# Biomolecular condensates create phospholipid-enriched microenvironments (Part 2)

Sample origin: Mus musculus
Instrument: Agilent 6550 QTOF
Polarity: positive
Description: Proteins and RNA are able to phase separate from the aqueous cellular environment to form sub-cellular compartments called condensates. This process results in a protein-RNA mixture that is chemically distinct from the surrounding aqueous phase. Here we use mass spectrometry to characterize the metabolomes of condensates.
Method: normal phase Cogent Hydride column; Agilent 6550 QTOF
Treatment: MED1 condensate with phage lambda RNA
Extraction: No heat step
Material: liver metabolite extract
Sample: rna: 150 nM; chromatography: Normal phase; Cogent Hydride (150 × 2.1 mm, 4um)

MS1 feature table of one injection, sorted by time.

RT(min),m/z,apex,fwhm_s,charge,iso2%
1.57,323.3,1.4e4,12,-,-
1.57,119.1,1.4e4,13,-,-
1.57,309.3,1.3e4,12,-,-
1.57,345.1,1.2e4,10,-,-
1.57,292.2,1.2e4,10,-,-
1.57,165.1,1.2e4,11,-,-
1.57,333.1,1.2e4,9,-,-
1.57,291.2,1.1e4,5,-,-
1.57,323.3,1.1e4,7,-,-
1.57,295.3,1.1e4,11,-,-
1.57,113.1,1.1e4,10,-,-
1.57,157.1,1.1e4,5,-,-
1.57,153.1,1.1e4,10,-,-
1.57,171.1,1.1e4,9,-,-
1.57,442.4,1.0e4,9,-,-
1.57,316.2,1.0e4,14,-,-
1.57,303.2,1.0e4,4,-,-
1.57,277.2,9.8e3,12,-,-
1.59,328.3,2.9e4,9,-,-
1.59,315.3,2.6e4,12,-,-
1.59,357.3,2.4e4,40,-,-
1.59,325.3,2.4e4,13,-,-
1.59,167.1,2.4e4,56,-,-
1.59,111.1,2.3e4,13,-,-
1.59,295.2,2.3e4,23,-,-
1.59,169.1,2.3e4,13,-,-
1.59,737.6,2.3e4,6,1,-
1.59,383.4,2.3e4,13,-,-
1.59,344.3,2.2e4,12,-,-
1.59,99.0,2.0e4,13,-,-
1.59,251.2,2.0e4,4,-,-
1.59,215.1,2.0e4,12,-,-
1.59,397.4,1.9e4,13,-,-
1.59,318.2,1.9e4,12,-,-
1.59,235.2,1.9e4,9,-,-
1.59,292.2,1.9e4,8,-,-
1.59,243.2,1.8e4,8,-,-
1.59,139.1,1.7e4,13,-,-
1.59,263.2,1.7e4,13,-,-
1.59,111.1,1.6e4,21,-,-
1.59,273.2,1.6e4,13,-,-
1.59,302.2,1.6e4,11,-,-
1.59,260.2,1.5e4,13,-,-
1.59,286.3,1.5e4,6,-,-
1.59,165.1,1.5e4,13,-,-
1.59,399.3,1.5e4,13,-,-
1.59,430.4,1.5e4,12,-,-
1.59,427.4,1.5e4,13,-,-
1.59,185.1,1.5e4,12,-,-
1.59,253.1,1.4e4,14,-,-
1.59,309.2,1.4e4,11,-,-
1.59,273.2,1.4e4,8,-,-
1.59,122.1,1.3e4,11,-,-
1.59,278.2,1.3e4,10,-,-
1.59,232.2,1.3e4,10,-,-
1.59,753.6,1.3e4,5,-,-
1.59,86.1,1.2e4,12,-,-
1.59,381.4,1.2e4,12,-,-
1.59,342.2,1.2e4,13,-,-
1.59,426.4,1.1e4,11,-,-
1.59,127.1,8.9e3,11,-,-
1.61,243.2,2.3e4,8,-,-
1.61,380.3,2.3e4,5,-,-
1.61,268.2,1.8e4,11,-,-
1.61,458.4,1.5e4,8,-,-
1.62,536.4,2.1e4,5,-,-
1.62,383.4,1.2e4,5,-,-
1.62,418.0,1.2e4,7,-,-
1.64,419.2,2.8e4,5,-,-
1.64,276.2,2.6e4,12,-,-
1.64,419.1,2.5e4,10,-,-
1.64,452.4,2.3e4,9,1,-
1.64,342.1,2.3e4,113,-,-
1.64,579.5,1.9e4,7,1,-
1.64,396.4,1.1e4,13,-,-
1.66,240.2,3.0e4,9,-,-
1.66,183.1,2.8e4,15,-,-
1.66,637.3,2.6e4,15,-,-
1.66,197.2,2.3e4,14,-,-
1.66,552.4,2.3e4,5,-,-
1.66,179.1,1.6e4,13,-,-
1.66,265.0,1.5e4,13,-,-
1.66,179.1,1.5e4,5,-,-
1.66,279.2,1.5e4,4,-,-
1.66,344.3,1.4e4,4,-,-
1.66,270.2,1.4e4,14,-,-
1.66,425.4,1.4e4,13,-,-
1.66,611.5,1.0e4,4,-,-
1.66,496.5,1.0e4,4,-,-
1.67,281.2,3.1e4,13,-,-
1.67,268.0,3.0e4,8,-,-
1.67,151.1,1.9e4,12,-,-
1.67,423.4,1.5e4,10,-,-
1.67,183.1,1.4e4,13,-,-
1.67,409.4,1.0e4,7,-,-
1.69,496.4,2.8e4,6,-,-
1.69,540.4,2.7e4,3,-,-
1.69,331.3,2.4e4,7,-,-
1.69,314.1,1.7e4,13,-,-
1.71,343.3,2.2e4,21,-,-
1.71,202.2,2.0e4,10,-,-
1.71,272.2,1.5e4,13,-,-
1.79,600.5,2.5e4,7,-,-
1.79,473.3,1.9e4,23,-,-
1.82,118.1,2.3e4,21,-,-
1.85,100.1,2.5e4,8,-,-
1.90,287.2,2.2e4,38,-,-
1.92,216.2,2.1e4,33,-,-
1.94,816.6,2.8e4,8,-,-
1.94,288.2,2.0e4,29,-,-
1.94,318.2,1.9e4,10,-,-
1.95,343.3,2.9e4,32,-,-
1.95,149.0,2.3e4,34,-,-
1.97,315.3,3.1e4,16,-,-
1.97,360.3,2.5e4,44,-,-
1.97,239.2,2.5e4,58,-,-
1.97,276.2,2.5e4,32,-,-
1.97,259.2,2.3e4,42,-,-
1.97,637.3,2.0e4,27,-,-
1.97,109.1,1.9e4,27,-,-
1.99,329.3,2.9e4,21,-,-
1.99,253.2,2.0e4,34,-,-
1.99,211.2,2.0e4,24,-,-
1.99,655.3,2.0e4,26,-,-
1.99,225.2,1.9e4,26,-,-
2.00,260.2,2.6e4,47,-,-
2.00,273.2,2.1e4,26,-,-
2.02,702.5,3.1e4,21,-,-
2.04,369.3,2.8e4,29,-,-
2.04,372.3,2.5e4,39,-,-
2.04,273.2,2.2e4,28,-,-
2.04,351.2,1.9e4,24,-,-
2.04,270.2,1.7e4,12,-,-
2.05,291.2,1.6e4,6,-,-
2.07,342.3,2.3e4,30,-,-
2.07,274.2,2.0e4,28,-,-
2.07,318.2,1.9e4,8,-,-
2.07,267.2,1.9e4,27,-,-
2.09,237.1,3.3e4,119,-,-
2.09,343.3,3.0e4,27,-,-
2.09,329.3,2.9e4,65,-,-
2.09,374.3,2.8e4,47,-,-
2.09,346.3,2.7e4,47,-,-
2.09,328.3,2.7e4,46,-,-
2.09,286.2,2.5e4,41,-,-
2.09,316.2,2.4e4,28,-,-
2.09,243.2,2.4e4,45,-,-
2.09,388.3,2.3e4,39,-,-
2.09,353.3,2.3e4,35,-,-
2.09,369.3,2.1e4,34,-,-
2.09,356.3,2.0e4,32,-,-
2.09,232.2,1.9e4,19,-,-
2.09,229.2,1.8e4,11,-,-
2.09,215.1,1.8e4,27,-,-
2.09,610.1,1.7e4,16,-,-
2.09,416.3,1.6e4,13,-,-
2.09,185.1,1.5e4,6,-,-
2.10,344.3,2.6e4,45,-,-
2.10,383.4,2.1e4,26,-,-
2.10,237.2,2.0e4,35,-,-
2.10,367.3,1.7e4,20,-,-
2.10,169.1,1.6e4,18,-,-
2.12,311.3,3.2e4,46,-,-
2.12,181.1,2.7e4,45,-,-
2.12,385.3,1.6e4,19,-,-
2.14,199.1,2.6e4,39,-,-
2.14,302.2,2.3e4,39,-,-
2.14,239.2,1.9e4,24,-,-
2.14,253.2,1.9e4,26,-,-
2.14,111.0,1.9e4,20,-,-
2.14,270.3,1.8e4,17,-,-
2.14,482.4,1.6e4,15,-,-
2.14,281.2,1.5e4,9,-,-
2.17,287.2,2.8e4,63,-,-
2.17,332.2,2.3e4,44,-,-
2.17,570.5,2.0e4,14,-,-
2.17,381.3,1.6e4,16,-,-
2.19,114.1,2.7e4,17,-,-
2.19,416.2,2.2e4,33,-,-
2.20,156.1,1.9e4,21,-,-
2.27,300.3,2.4e4,12,-,-
2.27,357.3,2.2e4,14,-,-
2.27,860.7,2.0e4,8,-,-
2.29,185.1,1.7e4,8,-,-
2.30,202.1,2.6e4,64,-,-
2.30,561.1,2.1e4,7,-,-
2.32,614.5,1.9e4,12,-,-
2.33,245.2,2.0e4,26,-,-
2.35,746.6,1.9e4,10,-,-
2.35,438.4,1.8e4,27,-,-
2.38,300.2,3.0e4,44,-,-
2.40,136.1,2.5e4,28,-,-
2.40,273.2,1.8e4,5,-,-
2.50,111.1,2.1e4,29,-,-
2.52,658.5,1.8e4,11,-,-
2.55,153.0,1.9e4,6,-,-
2.55,468.1,1.5e4,5,-,-
2.58,475.3,1.9e4,9,-,-
2.58,439.1,1.7e4,5,-,-
2.67,198.1,2.0e4,12,-,-
2.73,370.3,2.8e4,56,-,-
2.73,259.2,2.0e4,22,-,-
2.75,315.3,3.2e4,63,-,-
2.75,355.3,3.1e4,63,-,-
2.75,301.2,3.0e4,12,-,-
2.75,260.2,2.6e4,25,-,-
2.75,328.3,2.1e4,32,-,-
2.75,258.2,1.9e4,16,-,-
2.75,97.1,1.9e4,7,-,-
2.77,216.2,2.9e4,26,-,-
2.77,229.1,2.5e4,41,-,-
2.77,332.2,2.0e4,19,-,-
2.77,637.3,2.0e4,10,-,-
2.77,302.2,1.9e4,11,-,-
2.77,174.1,1.8e4,6,-,-
2.78,95.1,2.6e4,23,-,-
2.78,209.2,2.4e4,50,-,-
2.78,243.2,2.4e4,39,-,-
2.78,149.0,2.2e4,33,-,-
2.78,300.3,2.1e4,35,-,-
2.78,416.2,1.9e4,24,-,-
2.80,246.2,3.0e4,24,-,-
2.80,86.1,2.9e4,92,-,-
2.80,287.2,2.8e4,23,-,-
2.80,142.0,2.7e4,12,-,-
2.80,199.2,2.6e4,73,-,-
2.80,181.1,2.5e4,38,-,-
2.80,239.2,2.5e4,45,-,-
2.80,199.2,2.4e4,31,-,-
2.80,223.2,2.4e4,35,-,-
2.80,346.3,2.3e4,25,-,-
2.80,314.3,2.3e4,46,-,-
2.80,344.3,2.2e4,27,-,-
2.80,360.3,2.2e4,24,-,-
2.80,272.2,2.1e4,18,-,-
2.80,253.2,2.1e4,23,-,-
2.80,167.1,2.0e4,20,-,-
2.80,316.2,2.0e4,17,-,-
2.80,183.1,1.9e4,17,-,-
2.80,383.3,1.9e4,18,-,-
2.80,202.1,1.9e4,12,-,-
2.80,237.2,1.9e4,13,-,-
2.80,388.3,1.8e4,10,-,-
2.80,655.3,1.7e4,10,-,-
2.81,151.1,2.7e4,8,-,-
2.81,286.2,2.2e4,25,-,-
2.81,342.3,1.9e4,29,-,-
2.81,358.3,1.9e4,26,-,-
2.81,200.1,1.9e4,5,-,-
2.83,211.1,2.0e4,26,-,-
2.83,353.3,2.0e4,36,-,-
2.83,232.2,1.9e4,14,-,-
2.85,432.2,2.8e4,69,-,-
2.86,225.1,2.4e4,31,-,-
2.86,369.3,2.2e4,32,-,-
2.86,374.3,2.2e4,23,-,-
2.88,276.2,2.5e4,37,-,-
2.88,371.3,2.3e4,48,-,-
2.88,372.3,1.9e4,30,-,-
2.88,347.0,1.8e4,13,-,-
2.90,253.2,1.9e4,31,-,-
2.90,111.0,1.8e4,5,-,-
2.91,325.3,2.4e4,38,-,-
2.91,351.2,1.6e4,6,-,-
2.93,153.1,2.9e4,16,-,-
2.93,369.3,2.4e4,23,-,-
2.95,357.3,2.1e4,38,-,-
2.96,329.3,2.6e4,13,-,-
2.96,343.3,2.5e4,46,-,-
3.01,697.3,1.9e4,17,-,-
3.03,301.2,2.7e4,7,-,-
3.08,438.4,1.5e4,7,-,-
3.10,383.4,1.6e4,10,-,-
3.16,301.2,2.5e4,36,-,-
3.28,329.3,2.3e4,21,-,-
3.28,558.1,2.2e4,7,-,-
3.39,287.2,2.1e4,23,-,-
3.41,121.1,3.1e4,37,-,-
3.43,266.1,2.3e4,9,-,-
3.56,341.3,2.4e4,13,-,-
3.69,553.2,2.6e4,11,-,-
3.72,877.2,2.7e4,14,-,-
3.74,250.1,2.5e4,8,-,-
4.12,347.0,3.3e4,19,-,-
4.47,283.2,2.8e4,7,-,-
4.55,609.1,2.5e4,28,-,-
4.58,269.2,2.5e4,7,-,-
4.62,152.1,2.6e4,10,-,-
4.68,241.2,2.6e4,31,-,-
4.70,269.2,3.0e4,24,-,-
4.70,313.3,2.1e4,11,-,-
4.77,255.2,2.8e4,30,-,-
4.77,227.2,2.7e4,28,-,-
4.77,353.2,2.3e4,15,-,-
4.80,342.0,2.7e4,29,-,-
4.90,269.2,3.2e4,24,-,-
4.92,639.1,2.5e4,19,-,-
4.95,333.1,2.6e4,32,-,-
4.96,241.2,3.0e4,32,-,-
5.26,168.0,2.7e4,10,-,-
5.34,992.2,2.7e4,6,-,-
5.46,332.1,3.0e4,28,-,-
5.63,289.1,2.5e4,7,-,-
6.65,1335.3,3.0e4,7,-,-
6.67,418.2,3.0e4,6,-,-
6.83,346.0,2.6e4,17,-,-
6.97,638.1,2.6e4,13,-,-
7.02,476.3,3.0e4,5,-,-
8.29,901.2,2.7e4,28,-,-
8.32,136.1,3.2e4,4,-,-
8.49,144.1,2.6e4,5,-,-
8.60,382.1,3.0e4,4,-,-
8.60,546.3,2.9e4,7,-,-
8.60,390.2,2.2e4,5,-,-
8.62,360.2,2.5e4,5,-,-
8.62,374.3,2.5e4,5,-,-
8.62,388.3,2.3e4,5,-,-
8.77,346.0,2.2e4,24,-,-
8.80,388.3,2.4e4,6,-,-
8.82,546.3,2.9e4,9,-,-
8.82,374.3,2.3e4,5,-,-
8.82,390.2,2.1e4,5,-,-
8.82,416.3,2.0e4,4,-,-
8.82,391.3,1.9e4,4,-,-
8.82,768.4,1.9e4,4,-,-
8.82,416.3,1.8e4,4,-,-
8.84,360.2,2.2e4,6,-,-
8.84,402.3,2.1e4,5,-,-
8.85,854.6,1.8e4,4,-,-
8.87,173.1,2.5e4,7,-,-
8.90,297.1,2.2e4,4,-,-
8.98,174.1,3.1e4,8,-,-
9.05,852.2,2.2e4,13,-,-
9.10,238.1,2.9e4,4,-,-
9.10,834.5,2.5e4,5,-,-
9.12,146.0,2.2e4,7,-,-
9.13,172.1,3.2e4,4,-,-
9.15,324.1,2.3e4,8,-,-
9.17,255.2,2.0e4,13,-,-
9.18,730.5,2.2e4,4,-,-
9.20,173.1,2.0e4,34,-,-
9.22,440.1,2.1e4,6,-,-
9.23,346.0,1.8e4,13,-,-
9.25,402.3,2.4e4,5,-,-
9.25,129.1,1.5e4,4,-,-
9.28,346.2,3.1e4,10,-,-
9.28,391.3,3.0e4,28,-,-
9.28,376.2,3.0e4,9,-,-
9.28,388.3,2.9e4,9,-,-
9.28,416.3,2.9e4,8,-,-
9.28,374.3,2.8e4,8,-,-
9.28,402.3,2.7e4,8,-,-
9.28,196.1,2.6e4,8,-,-
9.28,145.1,2.4e4,9,-,-
9.28,386.3,2.3e4,7,-,-
9.28,358.1,2.3e4,9,-,-
9.28,388.3,2.2e4,9,-,-
9.28,344.2,2.2e4,7,-,-
9.28,330.2,2.0e4,6,-,-
9.28,444.3,2.0e4,6,-,-
9.28,332.2,2.0e4,6,-,-
9.28,400.3,2.0e4,6,-,-
9.28,414.3,1.9e4,6,-,-
9.28,390.2,1.9e4,6,-,-
9.28,458.4,1.9e4,5,-,-
9.28,404.3,1.9e4,7,-,-
9.28,488.4,1.9e4,5,-,-
9.28,374.3,1.8e4,7,-,-
9.28,458.3,1.8e4,6,-,-
9.28,418.3,1.8e4,5,-,-
9.28,418.3,1.8e4,6,-,-
9.28,432.3,1.8e4,8,-,-
9.28,432.3,1.7e4,5,-,-
9.28,446.3,1.7e4,5,-,-
9.28,404.3,1.6e4,4,-,-
9.28,472.4,1.5e4,5,-,-
9.28,446.3,1.5e4,4,-,-
9.28,364.1,1.5e4,4,-,-
9.28,360.3,1.4e4,4,-,-
9.28,460.3,1.3e4,5,-,-
9.30,430.4,2.7e4,8,-,-
9.30,416.3,2.3e4,8,-,-
9.30,430.3,2.3e4,8,-,-
9.30,386.3,2.2e4,8,-,-
9.30,444.4,2.1e4,6,-,-
9.30,372.3,2.1e4,6,-,-
9.30,414.4,1.9e4,4,-,-
9.30,400.3,1.5e4,4,-,-
9.31,647.1,2.1e4,5,-,-
9.31,372.3,1.7e4,6,-,-
9.38,269.2,1.9e4,24,-,-
9.41,190.1,2.8e4,14,-,-
9.41,241.2,2.1e4,40,-,-
9.41,703.0,1.9e4,4,-,-
9.46,701.0,2.2e4,7,-,-
9.46,643.1,1.9e4,14,-,-
9.48,227.2,1.9e4,14,-,-
9.51,241.2,2.6e4,12,-,-
9.51,271.2,1.7e4,11,-,-
9.53,269.2,2.6e4,12,-,-
